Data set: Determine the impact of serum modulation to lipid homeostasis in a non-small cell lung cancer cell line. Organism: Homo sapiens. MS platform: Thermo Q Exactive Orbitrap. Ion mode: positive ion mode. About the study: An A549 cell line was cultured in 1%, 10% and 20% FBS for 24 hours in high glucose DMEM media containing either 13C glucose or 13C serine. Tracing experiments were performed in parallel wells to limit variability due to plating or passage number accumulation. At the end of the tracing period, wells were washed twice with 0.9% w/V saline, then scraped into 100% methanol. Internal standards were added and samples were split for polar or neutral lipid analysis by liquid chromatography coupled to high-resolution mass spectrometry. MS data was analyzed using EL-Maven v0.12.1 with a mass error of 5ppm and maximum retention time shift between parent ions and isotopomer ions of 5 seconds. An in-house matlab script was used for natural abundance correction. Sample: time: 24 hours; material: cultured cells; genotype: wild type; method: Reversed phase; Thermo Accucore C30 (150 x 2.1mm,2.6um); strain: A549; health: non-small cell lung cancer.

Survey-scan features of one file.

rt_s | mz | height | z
1017 | 536.165 | 4.5e6 | 1
1018 | 283.069 | 3.1e5 | -
1022 | 783.563 | 1.0e6 | 1
1023 | 780.553 | 1.8e6 | 1
1023 | 791.590 | 4.2e5 | 1
1024 | 693.599 | 3.2e5 | 1
1025 | 721.547 | 4.6e5 | 1
1026 | 998.288 | 1.9e6 | 1
1026 | 806.569 | 1.1e6 | 1
1030 | 818.278 | 3.9e5 | 1
1031 | 1194.816 | 5.8e5 | 1
1031 | 723.569 | 1.4e6 | 1
1034 | 718.537 | 6.4e5 | 1
1036 | 764.521 | 3.7e5 | 1
1040 | 747.563 | 5.5e5 | -
1040 | 834.218 | 4.9e5 | 1
1041 | 730.537 | 9.6e5 | 1
1042 | 744.553 | 4.7e5 | 1
1043 | 756.552 | 7.7e5 | 1
1044 | 759.563 | 6.6e5 | 1
1045 | 809.578 | 2.7e6 | 1
1045 | 821.618 | 7.8e5 | 1
1045 | 815.598 | 7.2e5 | -
1045 | 723.639 | 4.7e5 | 1
1045 | 703.574 | 4.1e7 | 1
1045 | 725.555 | 5.0e6 | 1
1045 | 711.600 | 4.4e6 | 1
1045 | 709.593 | 3.6e6 | 1
1045 | 715.613 | 2.7e6 | 1
1045 | 707.586 | 2.1e6 | 1
1045 | 719.626 | 7.1e5 | 1
1045 | 733.581 | 4.7e5 | 1
1045 | 731.575 | 4.1e5 | 1
1046 | 806.568 | 4.5e6 | 1
1046 | 817.604 | 1.1e6 | 1
1046 | 816.601 | 6.6e5 | -
1046 | 812.587 | 4.1e5 | -
1046 | 813.591 | 3.9e5 | -
1046 | 814.594 | 4.8e5 | -
1047 | 828.549 | 3.0e5 | -
